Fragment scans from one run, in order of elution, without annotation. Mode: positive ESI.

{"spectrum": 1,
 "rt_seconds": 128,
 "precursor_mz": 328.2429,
 "peakList": [[70.0705, 178], [71.0679, 29], [86.0998, 39], [98.0629, 35], [116.0706, 32], [152.0733, 31], [183.1511, 80], [191.0842, 43], [208.1149, 46], [209.0967, 33], [211.1612, 25], [215.1428, 999], [216.1433, 124], [229.1605, 260]]}

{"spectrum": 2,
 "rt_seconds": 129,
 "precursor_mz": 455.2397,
 "peakList": [[84.0486, 172], [102.0598, 314], [155.1227, 179], [181.1017, 810], [183.1156, 999], [199.1116, 175], [209.0956, 945], [210.0986, 135], [211.1463, 226], [229.1234, 985], [243.1502, 128], [245.1453, 169], [259.0370, 149], [338.1505, 132]]}

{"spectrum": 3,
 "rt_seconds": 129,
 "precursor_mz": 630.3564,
 "peakList": [[120.0858, 80], [129.1057, 79], [147.0792, 201], [222.1311, 34], [227.1043, 125], [240.1416, 74], [244.1350, 999], [245.1378, 122], [309.1867, 44], [337.1836, 37], [369.1913, 80], [387.2043, 76], [391.1996, 112], [392.2057, 35]]}

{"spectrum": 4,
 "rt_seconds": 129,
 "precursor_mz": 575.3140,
 "peakList": [[120.0807, 176], [211.1546, 172], [217.1383, 590], [218.1439, 237], [226.1226, 209], [234.1125, 219], [245.1310, 444], [314.1413, 168], [331.1665, 600], [332.1698, 199], [428.2160, 999], [429.2180, 184], [447.2563, 209], [575.3142, 195]]}

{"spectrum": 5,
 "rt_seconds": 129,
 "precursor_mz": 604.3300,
 "peakList": [[136.0785, 290], [169.1390, 263], [183.1436, 181], [197.1326, 999], [227.1073, 451], [229.1276, 181], [233.1313, 360], [244.1318, 338], [245.1223, 328], [261.1278, 533], [262.1313, 191], [326.1757, 811], [360.1881, 278], [489.2370, 430]]}

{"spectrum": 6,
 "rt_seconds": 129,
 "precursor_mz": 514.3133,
 "peakList": [[127.0906, 254], [155.0860, 301], [169.1380, 472], [197.1327, 332], [243.1391, 366], [244.1319, 169], [254.1566, 256], [256.1358, 221], [284.1295, 999], [300.1625, 156], [302.1378, 282], [383.1926, 154], [384.1977, 266], [415.2209, 843]]}

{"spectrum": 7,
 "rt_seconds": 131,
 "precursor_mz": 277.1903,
 "peakList": [[70.0699, 582], [84.0462, 204], [86.1010, 201], [130.0541, 375], [137.0732, 129], [147.0779, 351], [151.1285, 224], [169.1385, 559], [183.1526, 999], [197.1311, 219], [211.1470, 759], [227.1093, 338], [244.1359, 308], [264.2178, 184]]}

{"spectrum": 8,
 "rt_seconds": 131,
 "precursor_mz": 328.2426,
 "peakList": [[70.0667, 192], [86.1001, 110], [140.1636, 89], [146.0566, 137], [169.1333, 110], [170.9988, 92], [172.0424, 134], [185.1699, 145], [190.0309, 147], [204.0756, 89], [208.1129, 163], [215.1429, 999], [229.1558, 447], [230.1562, 142]]}

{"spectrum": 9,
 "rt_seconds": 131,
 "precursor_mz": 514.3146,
 "peakList": [[155.0847, 523], [159.0777, 125], [169.1366, 413], [187.0774, 188], [197.1330, 324], [243.1399, 396], [256.1314, 163], [284.1296, 999], [302.1436, 96], [318.1692, 147], [383.1953, 130], [397.2123, 146], [415.2199, 982], [416.2293, 193]]}

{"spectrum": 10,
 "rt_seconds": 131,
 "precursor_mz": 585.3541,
 "peakList": [[115.0853, 218], [183.1536, 258], [198.1271, 245], [211.1476, 735], [212.1058, 204], [226.1218, 954], [229.1193, 181], [339.2089, 196], [355.1653, 891], [357.1805, 378], [375.1881, 296], [468.2518, 207], [472.2406, 999], [473.2459, 252]]}

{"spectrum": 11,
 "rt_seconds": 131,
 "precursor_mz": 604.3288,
 "peakList": [[116.0752, 204], [136.0790, 344], [169.1384, 614], [197.1330, 383], [227.1055, 689], [233.1321, 663], [245.1205, 138], [261.1287, 999], [326.1772, 720], [327.1743, 146], [342.1899, 159], [360.1984, 433], [441.2418, 300], [489.2417, 631]]}

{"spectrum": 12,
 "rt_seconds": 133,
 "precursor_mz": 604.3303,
 "peakList": [[136.0797, 591], [169.1373, 805], [197.1314, 485], [227.1070, 680], [233.1331, 821], [261.1278, 999], [262.1312, 264], [326.1761, 934], [327.1808, 148], [360.1960, 474], [441.2388, 257], [461.2432, 136], [489.2368, 527], [490.2426, 174]]}

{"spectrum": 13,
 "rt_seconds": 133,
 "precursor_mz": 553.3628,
 "peakList": [[147.0803, 156], [183.1516, 148], [197.1325, 28], [211.1513, 179], [227.1078, 41], [229.1588, 84], [230.1358, 30], [239.1429, 35], [244.1341, 999], [245.1365, 127], [309.1431, 35], [310.2205, 49], [343.2076, 42], [440.2549, 53]]}

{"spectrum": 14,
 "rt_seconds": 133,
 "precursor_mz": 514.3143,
 "peakList": [[70.0665, 117], [127.0922, 112], [155.0850, 638], [159.0853, 108], [197.1321, 395], [226.1197, 156], [229.1607, 391], [243.1358, 245], [244.1293, 119], [284.1320, 640], [302.1399, 103], [314.1754, 96], [415.2248, 999], [416.2221, 235]]}

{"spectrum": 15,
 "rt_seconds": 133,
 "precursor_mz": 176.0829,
 "peakList": [[92.0490, 82], [103.0654, 40], [104.0579, 40], [107.0770, 42], [116.0567, 55], [130.0624, 74], [134.0655, 91], [144.0461, 61], [158.0731, 82], [159.0711, 999], [160.0740, 192], [161.0528, 53], [162.0604, 72], [174.0993, 38]]}

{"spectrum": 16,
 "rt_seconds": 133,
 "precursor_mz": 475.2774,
 "peakList": [[70.0696, 80], [116.0735, 139], [136.0798, 95], [169.1390, 460], [197.1313, 527], [198.1348, 212], [229.1591, 306], [233.1326, 999], [234.1313, 124], [261.1276, 880], [279.1435, 368], [280.1326, 95], [360.1958, 150], [376.1908, 221]]}

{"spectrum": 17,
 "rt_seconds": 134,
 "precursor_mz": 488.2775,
 "peakList": [[70.0677, 277], [120.0848, 274], [147.0814, 189], [148.0698, 165], [211.1456, 349], [212.1489, 167], [217.1391, 634], [218.1387, 189], [233.1364, 222], [244.1347, 999], [245.1310, 972], [246.1245, 239], [341.1855, 991], [376.1909, 239]]}

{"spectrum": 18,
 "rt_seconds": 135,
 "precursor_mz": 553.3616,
 "peakList": [[147.0798, 108], [183.1534, 239], [211.1492, 614], [212.1062, 230], [213.1264, 132], [227.1064, 209], [229.1581, 443], [230.1169, 442], [244.1315, 999], [245.1237, 342], [310.2155, 196], [326.1788, 164], [343.2006, 109], [441.2490, 140]]}

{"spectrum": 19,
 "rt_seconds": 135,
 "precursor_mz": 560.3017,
 "peakList": [[70.0689, 30], [126.0554, 23], [141.1059, 119], [169.1003, 225], [197.1340, 24], [227.1042, 37], [245.1181, 999], [246.1238, 83], [298.1598, 55], [316.1656, 64], [317.1731, 23], [392.1851, 56], [393.1816, 41], [413.2260, 32]]}

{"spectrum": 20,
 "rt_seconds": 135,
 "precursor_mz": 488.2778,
 "peakList": [[70.0692, 71], [120.0875, 200], [136.0730, 81], [147.0804, 85], [195.1192, 76], [211.1438, 184], [217.1376, 441], [218.1359, 90], [244.1350, 999], [245.1286, 333], [261.1325, 55], [263.1420, 117], [279.1338, 110], [341.1879, 627]]}

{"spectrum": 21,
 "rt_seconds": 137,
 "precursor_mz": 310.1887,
 "peakList": [[70.0678, 225], [104.0582, 195], [120.0845, 171], [130.0877, 156], [147.1178, 183], [184.0846, 156], [209.1342, 198], [217.1386, 567], [220.8253, 112], [226.1571, 132], [244.1683, 999], [245.1697, 213], [263.1047, 156], [300.1703, 154]]}

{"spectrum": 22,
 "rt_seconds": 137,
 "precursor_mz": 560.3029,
 "peakList": [[120.0866, 65], [141.1063, 114], [169.1018, 326], [217.1365, 84], [227.1050, 31], [245.1190, 999], [246.1194, 100], [247.1161, 23], [298.1603, 59], [316.1722, 52], [392.1869, 71]]}

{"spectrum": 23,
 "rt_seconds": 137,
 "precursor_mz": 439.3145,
 "peakList": [[86.0965, 177], [126.0554, 108], [183.1519, 984], [184.1535, 237], [211.1458, 591], [213.1255, 339], [229.1587, 999], [230.1601, 138], [282.1417, 105], [294.1519, 105], [296.1450, 120], [325.2266, 114], [326.2077, 726], [327.2140, 138]]}

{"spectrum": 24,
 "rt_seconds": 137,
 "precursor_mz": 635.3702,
 "peakList": [[181.1043, 72], [211.1512, 104], [217.1233, 265], [218.1248, 75], [244.1284, 140], [296.1630, 72], [314.1751, 999], [315.1783, 319], [316.0863, 72], [328.1762, 89], [341.1848, 194], [360.1828, 77], [391.2385, 119], [419.2289, 87]]}

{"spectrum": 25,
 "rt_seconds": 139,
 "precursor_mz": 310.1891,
 "peakList": [[70.0689, 307], [84.0862, 415], [104.0563, 179], [120.0866, 572], [130.0921, 291], [147.1172, 510], [199.1360, 98], [209.1305, 127], [217.1389, 714], [226.1612, 304], [244.1701, 999], [245.1672, 237], [300.1714, 157], [301.1745, 111]]}

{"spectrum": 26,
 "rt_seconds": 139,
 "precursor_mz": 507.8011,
 "peakList": [[110.0744, 180], [181.0975, 262], [201.1042, 200], [208.1139, 332], [217.1227, 999], [237.1221, 174], [266.1282, 282], [314.1739, 769], [328.1684, 238], [345.1758, 274], [346.1567, 384], [363.1805, 332], [474.2228, 292], [491.2382, 180]]}

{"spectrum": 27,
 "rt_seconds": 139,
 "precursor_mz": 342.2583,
 "peakList": [[70.0694, 143], [86.0971, 60], [118.0910, 41], [133.0855, 38], [181.1042, 35], [183.1532, 71], [191.0508, 44], [193.1092, 42], [204.1354, 39], [222.0773, 37], [229.1587, 999], [230.1644, 145], [288.1694, 45], [309.2082, 42]]}

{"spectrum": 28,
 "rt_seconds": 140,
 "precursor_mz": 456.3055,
 "peakList": [[169.1422, 150], [197.1303, 230], [198.1272, 208], [226.1213, 999], [242.1557, 550], [243.1425, 247], [244.1333, 204], [245.1365, 189], [247.1116, 191], [260.1641, 338], [263.1479, 163], [357.2141, 750], [358.2164, 171], [360.1971, 191]]}

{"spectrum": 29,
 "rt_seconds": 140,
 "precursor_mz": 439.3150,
 "peakList": [[70.0644, 181], [86.0971, 134], [116.0771, 145], [183.0826, 88], [183.1538, 999], [195.1164, 92], [211.1502, 710], [213.1281, 222], [216.1424, 79], [229.1591, 893], [230.1628, 79], [326.2150, 649], [327.2275, 112], [340.2485, 94]]}

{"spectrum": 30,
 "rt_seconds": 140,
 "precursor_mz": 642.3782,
 "peakList": [[198.1255, 305], [217.1276, 168], [226.1249, 999], [230.1085, 135], [244.1310, 119], [258.1143, 163], [355.1649, 562], [356.1664, 114], [357.1792, 173], [375.1886, 239], [376.1701, 117], [455.2172, 226], [472.2461, 796], [474.2531, 135]]}

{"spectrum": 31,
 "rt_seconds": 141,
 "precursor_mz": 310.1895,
 "peakList": [[70.0695, 313], [84.0833, 130], [104.0576, 149], [120.0854, 623], [129.1046, 146], [130.0907, 195], [147.1160, 540], [181.1040, 76], [217.1366, 438], [218.1393, 70], [226.1573, 244], [244.1692, 999], [245.1654, 210], [300.1744, 199]]}

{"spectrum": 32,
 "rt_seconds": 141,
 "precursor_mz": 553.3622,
 "peakList": [[183.1487, 178], [211.1474, 214], [212.1092, 323], [229.1581, 999], [230.1551, 199], [244.1430, 84], [267.1402, 131], [308.1759, 108], [309.1509, 181], [325.1916, 458], [326.1860, 132], [343.1982, 180], [440.2526, 265], [441.2601, 112]]}

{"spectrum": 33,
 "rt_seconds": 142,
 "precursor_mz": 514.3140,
 "peakList": [[110.0721, 89], [120.0874, 101], [129.1007, 76], [159.0829, 181], [169.1443, 82], [213.1281, 70], [229.1567, 999], [230.1505, 70], [232.1539, 87], [245.1268, 97], [259.0669, 72], [396.2193, 68], [415.2110, 103], [417.1585, 70]]}

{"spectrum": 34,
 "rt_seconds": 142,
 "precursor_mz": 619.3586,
 "peakList": [[104.0564, 112], [120.0838, 152], [147.1194, 131], [201.1082, 171], [217.1376, 160], [227.1371, 139], [229.1059, 244], [244.1684, 999], [245.1383, 319], [358.1600, 134], [376.1711, 280], [391.2391, 178], [488.2851, 152], [489.2832, 133]]}

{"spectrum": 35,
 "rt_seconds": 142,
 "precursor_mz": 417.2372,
 "peakList": [[104.0511, 51], [110.0721, 44], [116.0754, 105], [120.0844, 123], [127.0913, 407], [128.0873, 51], [155.0853, 999], [156.0882, 101], [159.0850, 49], [173.1018, 65], [203.0668, 47], [217.1336, 113], [244.1718, 68], [274.1575, 102]]}

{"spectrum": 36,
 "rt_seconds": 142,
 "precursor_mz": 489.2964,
 "peakList": [[70.0717, 402], [116.0734, 217], [136.0786, 305], [183.1539, 765], [211.1470, 736], [212.1524, 283], [233.1324, 999], [234.1371, 212], [244.1344, 202], [245.1307, 797], [261.1293, 553], [263.1388, 370], [279.1369, 624], [376.1859, 236]]}

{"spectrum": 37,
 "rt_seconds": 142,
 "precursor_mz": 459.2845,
 "peakList": [[161.0851, 119], [169.1350, 384], [180.1019, 117], [195.1163, 137], [197.1338, 341], [205.1077, 215], [213.1232, 215], [226.1178, 117], [229.1592, 431], [263.1464, 775], [264.1505, 169], [357.2097, 364], [360.1957, 999], [421.2174, 131]]}

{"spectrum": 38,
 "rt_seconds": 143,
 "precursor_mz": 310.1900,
 "peakList": [[70.0679, 299], [84.0855, 147], [104.0561, 163], [120.0846, 368], [129.1078, 154], [130.0910, 242], [147.1172, 550], [209.1342, 90], [217.1382, 718], [218.1409, 144], [226.1589, 153], [244.1693, 999], [245.1617, 86], [300.1760, 188]]}

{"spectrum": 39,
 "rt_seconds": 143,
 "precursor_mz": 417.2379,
 "peakList": [[70.0660, 56], [116.0757, 80], [120.0876, 143], [127.0905, 559], [128.0947, 88], [155.0851, 999], [217.1376, 88], [233.0973, 57], [244.1739, 49], [245.1330, 68], [263.1444, 74], [274.1604, 76], [302.1595, 69], [303.1503, 44]]}

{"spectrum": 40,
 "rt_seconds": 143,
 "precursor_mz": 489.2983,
 "peakList": [[70.0691, 132], [86.0992, 93], [116.0749, 343], [136.0809, 574], [183.1541, 662], [211.1489, 999], [233.1330, 972], [234.1353, 113], [261.1270, 904], [262.1294, 173], [263.1475, 251], [279.1382, 497], [374.2155, 131], [376.1892, 163]]}

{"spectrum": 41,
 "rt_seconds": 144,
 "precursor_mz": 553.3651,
 "peakList": [[70.0680, 59], [167.0816, 116], [183.1531, 142], [195.0822, 101], [211.1455, 95], [212.1069, 505], [229.1604, 999], [230.1602, 107], [267.1385, 115], [309.1499, 205], [325.1910, 241], [326.1774, 133], [343.1946, 63], [440.2537, 220]]}

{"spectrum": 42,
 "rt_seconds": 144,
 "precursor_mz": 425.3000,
 "peakList": [[70.0688, 93], [86.1004, 48], [169.1373, 916], [170.1355, 127], [183.1526, 783], [184.1567, 113], [197.1317, 545], [198.1336, 101], [211.1473, 999], [212.1486, 139], [215.1420, 204], [244.1718, 48], [310.2232, 99], [312.1922, 130]]}

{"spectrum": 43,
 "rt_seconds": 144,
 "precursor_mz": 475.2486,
 "peakList": [[70.0718, 152], [86.0972, 48], [154.0604, 46], [159.0788, 56], [171.0800, 305], [183.1593, 75], [197.1341, 90], [201.0771, 71], [217.1305, 68], [219.0831, 188], [229.1590, 999], [230.1557, 104], [318.1611, 49], [342.6635, 55]]}

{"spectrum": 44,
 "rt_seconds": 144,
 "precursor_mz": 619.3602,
 "peakList": [[104.0583, 190], [147.1183, 177], [184.0887, 111], [217.1358, 315], [226.1555, 210], [229.1111, 275], [244.1703, 999], [245.1458, 160], [328.1637, 148], [358.1566, 111], [376.1719, 507], [391.2361, 199], [458.2502, 113], [473.2234, 140]]}

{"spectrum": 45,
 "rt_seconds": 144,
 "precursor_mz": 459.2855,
 "peakList": [[70.0679, 172], [98.0656, 148], [169.1347, 483], [197.1318, 333], [217.1184, 78], [229.1592, 188], [263.1417, 724], [264.1421, 127], [325.1923, 99], [326.1730, 58], [348.1876, 81], [360.1929, 999], [361.1936, 63], [440.1742, 88]]}

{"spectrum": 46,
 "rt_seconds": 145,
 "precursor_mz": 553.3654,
 "peakList": [[167.0851, 98], [183.1536, 124], [184.1134, 106], [195.0809, 84], [211.1474, 134], [212.1074, 394], [229.1599, 999], [230.1608, 111], [239.1434, 71], [309.1514, 182], [325.1911, 209], [326.1806, 112], [343.2002, 105], [440.2546, 204]]}

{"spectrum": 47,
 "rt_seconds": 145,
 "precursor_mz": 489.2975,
 "peakList": [[70.0694, 132], [116.0748, 185], [136.0794, 549], [183.1522, 701], [201.1260, 75], [211.1486, 825], [212.1463, 108], [233.1327, 999], [245.1320, 190], [261.1261, 668], [262.1281, 95], [263.1429, 332], [279.1375, 310], [376.1964, 165]]}

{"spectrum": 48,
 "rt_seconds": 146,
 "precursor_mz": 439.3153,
 "peakList": [[70.0664, 128], [86.0977, 136], [98.0627, 61], [116.0704, 62], [126.0598, 63], [183.1507, 871], [184.1537, 103], [211.1476, 781], [212.1506, 86], [229.1609, 833], [230.1614, 130], [324.2331, 97], [326.2128, 999], [327.2187, 140]]}

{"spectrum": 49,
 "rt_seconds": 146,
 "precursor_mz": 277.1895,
 "peakList": [[70.0690, 317], [71.0731, 131], [86.0979, 400], [125.0766, 189], [167.0861, 999], [168.0811, 146], [183.1500, 425], [184.1167, 179], [195.0811, 214], [211.1510, 385], [212.1030, 584], [229.1631, 423], [239.1426, 191], [263.1398, 284]]}

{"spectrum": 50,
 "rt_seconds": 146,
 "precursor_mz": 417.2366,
 "peakList": [[70.0702, 178], [86.0322, 82], [104.0578, 86], [120.0858, 437], [127.0893, 669], [150.1142, 82], [155.0847, 999], [174.0460, 80], [245.1318, 139], [246.1209, 127], [251.0354, 84], [274.1584, 141], [323.8488, 84], [363.1322, 80]]}

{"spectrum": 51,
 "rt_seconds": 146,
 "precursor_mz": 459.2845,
 "peakList": [[70.0676, 66], [126.0609, 33], [169.1372, 356], [170.1409, 75], [185.1067, 30], [195.1156, 49], [197.1318, 201], [227.0993, 30], [229.1561, 51], [263.1435, 999], [264.1465, 83], [265.1487, 27], [360.1940, 697], [361.1979, 96]]}

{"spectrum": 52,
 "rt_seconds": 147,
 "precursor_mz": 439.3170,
 "peakList": [[70.0689, 79], [86.0996, 83], [98.0634, 52], [116.0763, 40], [126.0593, 34], [183.1521, 459], [184.1549, 67], [195.1146, 27], [211.1482, 403], [212.1529, 34], [229.1592, 999], [230.1639, 116], [326.2132, 769], [327.2132, 97]]}

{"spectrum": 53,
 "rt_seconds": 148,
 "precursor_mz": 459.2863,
 "peakList": [[70.0686, 69], [98.0623, 94], [167.1177, 37], [169.1362, 403], [170.1410, 49], [195.1201, 40], [197.1299, 228], [217.1370, 33], [229.1553, 61], [263.1444, 999], [264.1474, 79], [348.1953, 56], [360.1955, 861], [361.1977, 139]]}

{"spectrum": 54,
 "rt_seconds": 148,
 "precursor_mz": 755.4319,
 "peakList": [[184.1138, 195], [212.1057, 840], [213.1059, 117], [226.1261, 192], [229.1570, 999], [230.1602, 113], [300.1294, 130], [309.1548, 99], [316.1617, 199], [413.2045, 100], [414.1831, 116], [440.2544, 715], [441.2532, 187], [472.2322, 143]]}

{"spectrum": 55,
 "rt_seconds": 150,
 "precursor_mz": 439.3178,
 "peakList": [[70.0685, 88], [86.0994, 88], [98.0641, 65], [116.0745, 43], [126.0587, 47], [183.1530, 526], [184.1521, 69], [195.1176, 42], [211.1478, 455], [212.1475, 30], [229.1594, 999], [230.1625, 123], [326.2121, 853], [327.2151, 144]]}

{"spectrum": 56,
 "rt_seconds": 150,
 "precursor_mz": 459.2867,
 "peakList": [[70.0718, 60], [98.0630, 42], [126.0576, 37], [167.1169, 31], [169.1365, 246], [195.1135, 50], [197.1317, 147], [213.1239, 37], [263.1431, 999], [264.1453, 203], [265.1435, 51], [348.1989, 35], [360.1963, 777], [361.1954, 160]]}

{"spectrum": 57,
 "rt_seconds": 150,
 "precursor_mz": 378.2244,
 "peakList": [[70.0692, 473], [110.0253, 221], [157.0695, 266], [167.0864, 999], [175.0729, 450], [184.1150, 283], [195.0815, 285], [201.1265, 204], [203.0707, 389], [212.1072, 537], [229.1577, 820], [230.1644, 201], [264.1427, 232], [309.1520, 300]]}

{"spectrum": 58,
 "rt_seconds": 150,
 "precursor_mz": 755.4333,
 "peakList": [[167.0838, 73], [184.1107, 171], [195.0812, 66], [203.0705, 63], [212.1069, 775], [213.1102, 74], [229.1594, 999], [230.1630, 124], [309.1534, 84], [316.1555, 85], [343.2046, 73], [440.2554, 933], [441.2578, 170], [527.2497, 90]]}

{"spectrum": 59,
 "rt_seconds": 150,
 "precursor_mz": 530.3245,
 "peakList": [[127.0878, 209], [148.0550, 60], [155.0869, 198], [183.1554, 85], [213.1266, 77], [217.1370, 148], [226.1284, 77], [229.1595, 999], [230.1604, 93], [273.1346, 60], [286.1737, 220], [302.1451, 77], [344.1750, 64], [383.2310, 156]]}

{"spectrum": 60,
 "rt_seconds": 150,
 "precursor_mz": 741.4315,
 "peakList": [[155.0877, 271], [183.1555, 343], [212.1035, 214], [217.1359, 380], [229.1572, 218], [230.1155, 999], [245.1274, 265], [252.1372, 186], [337.2281, 279], [365.2196, 500], [440.2542, 195], [484.2935, 855], [485.3018, 205], [512.2919, 863]]}

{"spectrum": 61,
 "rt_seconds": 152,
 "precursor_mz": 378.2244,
 "peakList": [[70.0674, 191], [86.0994, 390], [115.0496, 169], [157.0657, 344], [167.0836, 561], [175.0788, 317], [184.1102, 601], [195.0806, 177], [201.1215, 277], [203.0682, 486], [212.1053, 999], [229.1595, 774], [309.1487, 373], [310.1493, 177]]}

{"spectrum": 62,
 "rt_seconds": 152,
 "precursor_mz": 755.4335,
 "peakList": [[167.0862, 85], [184.1136, 116], [195.0828, 95], [203.0676, 80], [212.1072, 690], [213.1064, 122], [229.1591, 999], [230.1608, 100], [309.1567, 94], [316.1528, 74], [343.1997, 86], [423.2277, 64], [440.2547, 731], [441.2605, 131]]}

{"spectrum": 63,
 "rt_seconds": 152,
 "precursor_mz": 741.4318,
 "peakList": [[155.0831, 412], [183.1528, 367], [217.1351, 254], [230.1188, 999], [240.1720, 262], [245.1326, 387], [252.1348, 252], [284.1422, 196], [302.1547, 246], [337.2256, 377], [365.2212, 331], [484.2960, 466], [512.2916, 636], [513.2872, 252]]}

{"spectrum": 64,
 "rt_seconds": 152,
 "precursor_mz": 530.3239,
 "peakList": [[127.0891, 384], [155.0868, 756], [156.0844, 155], [211.1856, 134], [229.1587, 999], [230.1526, 176], [240.1767, 116], [284.1484, 104], [286.1796, 180], [365.2549, 109], [376.2274, 148], [383.2289, 143], [384.2341, 180], [445.1899, 92]]}

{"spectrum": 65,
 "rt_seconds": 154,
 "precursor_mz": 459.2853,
 "peakList": [[72.0858, 61], [126.0592, 40], [169.1384, 226], [170.1426, 53], [195.1196, 41], [197.1308, 232], [213.1234, 42], [229.1566, 40], [263.1453, 999], [264.1436, 101], [348.1923, 58], [360.1966, 648], [361.1977, 78], [364.2273, 55]]}

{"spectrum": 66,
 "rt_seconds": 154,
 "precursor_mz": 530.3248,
 "peakList": [[120.0853, 57], [127.0894, 104], [155.0866, 231], [217.1349, 116], [229.1598, 999], [230.1630, 72], [245.1329, 208], [270.1409, 62], [284.1418, 88], [286.1778, 221], [302.1548, 77], [325.7098, 51], [337.2243, 57], [383.2327, 211]]}

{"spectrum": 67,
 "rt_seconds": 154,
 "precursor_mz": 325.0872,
 "peakList": [[86.0973, 90], [88.0224, 81], [120.0457, 146], [144.0475, 97], [146.0313, 475], [148.0285, 77], [172.0451, 423], [180.0537, 97], [183.1432, 85], [187.1852, 83], [190.0374, 999], [191.0440, 149], [249.1804, 119], [283.1492, 79]]}

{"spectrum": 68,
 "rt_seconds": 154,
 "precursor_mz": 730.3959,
 "peakList": [[129.1075, 63], [147.1179, 66], [167.0817, 65], [215.0850, 37], [217.1385, 331], [226.1581, 195], [227.1408, 42], [244.1712, 999], [245.1753, 139], [257.0945, 38], [340.1336, 180], [391.2423, 49], [487.2043, 47], [488.2958, 98]]}

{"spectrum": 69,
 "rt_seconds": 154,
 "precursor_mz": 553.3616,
 "peakList": [[167.1220, 66], [183.1519, 98], [200.1465, 144], [211.1487, 81], [212.1070, 88], [217.1278, 98], [229.1579, 999], [230.1598, 137], [306.2229, 66], [324.2323, 87], [326.2109, 863], [327.2105, 251], [342.1487, 64], [344.1803, 110]]}

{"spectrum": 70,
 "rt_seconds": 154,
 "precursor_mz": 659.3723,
 "peakList": [[141.1044, 202], [169.1003, 317], [199.1129, 108], [217.1315, 111], [227.1089, 430], [229.1286, 128], [246.1356, 115], [247.1286, 110], [344.1861, 999], [345.1820, 160], [358.2234, 116], [413.2123, 163], [440.2411, 108], [491.2462, 130]]}

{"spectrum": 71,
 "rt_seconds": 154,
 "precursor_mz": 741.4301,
 "peakList": [[120.0876, 256], [155.0858, 453], [183.1488, 335], [211.1487, 349], [217.1381, 398], [230.1171, 999], [245.1336, 404], [284.1361, 232], [302.1611, 277], [337.2352, 512], [365.2199, 522], [366.2183, 346], [484.2907, 318], [512.2939, 971]]}

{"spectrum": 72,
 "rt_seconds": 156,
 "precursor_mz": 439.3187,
 "peakList": [[70.0688, 78], [86.1003, 100], [98.0645, 31], [116.0748, 131], [126.0592, 21], [167.1532, 21], [183.1534, 868], [184.1544, 80], [211.1492, 999], [212.1508, 107], [229.1577, 189], [324.2303, 62], [326.2117, 88]]}

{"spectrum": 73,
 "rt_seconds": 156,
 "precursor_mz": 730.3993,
 "peakList": [[70.0707, 26], [129.1075, 58], [147.1168, 110], [167.0825, 64], [217.1374, 281], [218.1407, 59], [226.1586, 167], [244.1698, 999], [245.1722, 118], [340.1366, 190], [391.2343, 43], [459.2123, 57], [488.2890, 156], [489.2851, 45]]}

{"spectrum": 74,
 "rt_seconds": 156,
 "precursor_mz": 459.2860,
 "peakList": [[70.0676, 97], [126.0558, 38], [169.1372, 309], [195.1128, 48], [197.1340, 207], [198.1333, 31], [213.0962, 29], [251.1435, 34], [263.1435, 999], [264.1447, 60], [360.1941, 620], [361.1991, 89], [362.1971, 29], [364.2286, 42]]}

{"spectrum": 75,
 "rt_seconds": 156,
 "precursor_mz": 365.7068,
 "peakList": [[84.0842, 185], [109.0713, 117], [116.0907, 125], [120.0804, 148], [129.1037, 125], [148.1062, 129], [167.0818, 988], [217.1361, 484], [218.1288, 136], [226.1552, 299], [227.1368, 114], [244.1684, 999], [245.1750, 344], [276.1453, 125]]}

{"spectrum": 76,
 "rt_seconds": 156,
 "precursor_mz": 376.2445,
 "peakList": [[70.0735, 87], [101.1073, 71], [116.0701, 79], [120.0839, 222], [150.0280, 77], [175.0731, 87], [183.1481, 139], [195.0773, 106], [203.0714, 85], [217.1366, 116], [218.1103, 108], [229.1581, 999], [230.1592, 177], [235.1451, 83]]}

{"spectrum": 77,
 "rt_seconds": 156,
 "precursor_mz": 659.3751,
 "peakList": [[120.0831, 73], [141.1060, 155], [169.1016, 210], [199.1094, 174], [217.1368, 67], [227.1079, 262], [229.1231, 163], [245.1249, 90], [247.1302, 77], [316.1680, 135], [326.1782, 62], [344.1846, 999], [345.1815, 90], [491.2530, 124]]}

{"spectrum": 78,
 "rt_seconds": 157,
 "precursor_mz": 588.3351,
 "peakList": [[70.0648, 72], [120.0873, 108], [155.0835, 84], [183.1151, 103], [199.1115, 258], [217.1432, 154], [227.1061, 675], [228.1091, 82], [229.1234, 356], [245.1293, 189], [247.1286, 95], [344.1879, 999], [345.1905, 270], [491.2526, 99]]}

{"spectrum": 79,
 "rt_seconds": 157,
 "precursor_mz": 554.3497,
 "peakList": [[183.1515, 49], [211.1441, 115], [212.0942, 60], [213.1259, 158], [215.1545, 51], [229.1579, 608], [263.1407, 154], [277.0464, 57], [326.2114, 999], [327.2130, 139], [360.1982, 142], [405.2132, 115], [439.1994, 109], [552.2788, 152]]}

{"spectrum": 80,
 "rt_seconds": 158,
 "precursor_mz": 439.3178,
 "peakList": [[70.0689, 59], [86.0998, 92], [98.0626, 31], [116.0750, 113], [126.0568, 20], [183.1519, 892], [184.1541, 97], [211.1478, 999], [212.1484, 95], [229.1582, 212], [255.1792, 21], [324.2296, 62], [326.2127, 109], [327.2144, 29]]}

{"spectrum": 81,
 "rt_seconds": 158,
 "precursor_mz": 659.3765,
 "peakList": [[120.0838, 58], [141.1054, 101], [169.1006, 239], [199.1106, 118], [217.1360, 77], [227.1059, 269], [229.1213, 93], [245.1282, 64], [247.1313, 62], [298.1546, 51], [316.1689, 73], [344.1859, 999], [345.1861, 141], [491.2490, 91]]}

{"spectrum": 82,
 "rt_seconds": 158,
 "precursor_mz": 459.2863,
 "peakList": [[70.0686, 121], [98.0644, 90], [153.0804, 54], [169.1371, 220], [170.1404, 92], [197.1289, 257], [229.1384, 52], [263.1437, 999], [264.1483, 225], [360.1948, 930], [361.1936, 218], [362.1950, 57], [411.9923, 55], [430.4642, 51]]}

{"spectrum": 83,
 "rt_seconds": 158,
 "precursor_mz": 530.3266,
 "peakList": [[70.0690, 83], [120.0866, 132], [127.0900, 195], [155.0851, 280], [217.1355, 188], [223.1422, 58], [229.1584, 999], [230.1617, 115], [245.1302, 185], [284.1400, 58], [286.1771, 262], [287.1795, 37], [302.1508, 54], [383.2318, 203]]}

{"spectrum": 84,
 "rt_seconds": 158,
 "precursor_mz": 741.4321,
 "peakList": [[155.0845, 294], [183.1510, 233], [217.1366, 241], [230.1171, 999], [245.1276, 225], [252.1362, 309], [337.2286, 449], [338.2291, 162], [365.2215, 718], [484.2920, 652], [485.2948, 140], [512.2917, 888], [513.2883, 235], [594.3239, 206]]}

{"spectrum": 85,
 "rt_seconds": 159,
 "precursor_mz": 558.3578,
 "peakList": [[70.0666, 67], [98.0688, 27], [167.1198, 34], [171.1528, 41], [199.1448, 45], [217.1275, 27], [229.1637, 32], [230.1588, 28], [252.1196, 29], [263.1435, 719], [264.1448, 87], [360.1953, 999], [361.1965, 102], [362.2093, 28]]}

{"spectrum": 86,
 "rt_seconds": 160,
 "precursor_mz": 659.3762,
 "peakList": [[120.0852, 59], [141.1065, 153], [169.1013, 256], [199.1126, 152], [217.1380, 80], [227.1079, 292], [229.1230, 108], [245.1283, 64], [247.1349, 42], [316.1707, 75], [344.1873, 999], [345.1880, 131], [374.1781, 44], [491.2530, 94]]}

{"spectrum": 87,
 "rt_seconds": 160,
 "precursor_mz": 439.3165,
 "peakList": [[70.0682, 85], [86.0987, 40], [98.0621, 47], [116.0754, 91], [167.1220, 32], [183.1534, 849], [184.1580, 82], [211.1489, 999], [212.1485, 209], [229.1587, 336], [296.2355, 35], [324.2332, 65], [326.2114, 204], [327.2148, 32]]}

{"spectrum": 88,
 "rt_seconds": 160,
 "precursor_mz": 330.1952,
 "peakList": [[70.0705, 307], [72.0874, 230], [120.0835, 385], [141.1048, 555], [142.1092, 189], [169.1021, 999], [183.1136, 403], [199.1140, 329], [217.1362, 453], [227.1095, 195], [245.1302, 326], [270.1635, 456], [298.1611, 667], [316.1678, 236]]}

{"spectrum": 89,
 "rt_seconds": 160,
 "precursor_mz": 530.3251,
 "peakList": [[127.0918, 89], [155.0850, 435], [173.1247, 43], [183.1516, 54], [217.1393, 103], [229.1579, 999], [230.1613, 122], [245.1337, 90], [274.1607, 74], [284.1424, 62], [286.1766, 118], [302.1492, 70], [383.2321, 226], [384.2394, 65]]}

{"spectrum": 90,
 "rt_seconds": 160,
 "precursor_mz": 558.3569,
 "peakList": [[70.0700, 31], [126.0552, 30], [169.1443, 25], [171.1535, 24], [195.1134, 83], [197.1248, 33], [199.1502, 24], [229.1658, 27], [263.1446, 856], [264.1461, 137], [265.1515, 25], [360.1968, 999], [361.1962, 204], [362.2077, 23]]}

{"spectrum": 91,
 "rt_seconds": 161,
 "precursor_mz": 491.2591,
 "peakList": [[104.0560, 335], [106.0523, 152], [116.0725, 186], [120.0854, 211], [201.1086, 446], [217.1375, 999], [229.1107, 281], [245.1314, 779], [263.1433, 437], [264.1498, 129], [328.1683, 206], [360.1883, 122], [376.1715, 845], [377.1733, 174]]}

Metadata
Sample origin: Pseudomonas aeruginosa
Mass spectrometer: microTOF LC
Preparation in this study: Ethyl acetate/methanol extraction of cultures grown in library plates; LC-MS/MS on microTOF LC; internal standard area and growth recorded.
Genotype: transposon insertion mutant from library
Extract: ethyl acetate/methanol
Strain: PA14
Data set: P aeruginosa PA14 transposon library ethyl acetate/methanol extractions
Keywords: proteomics
Accession: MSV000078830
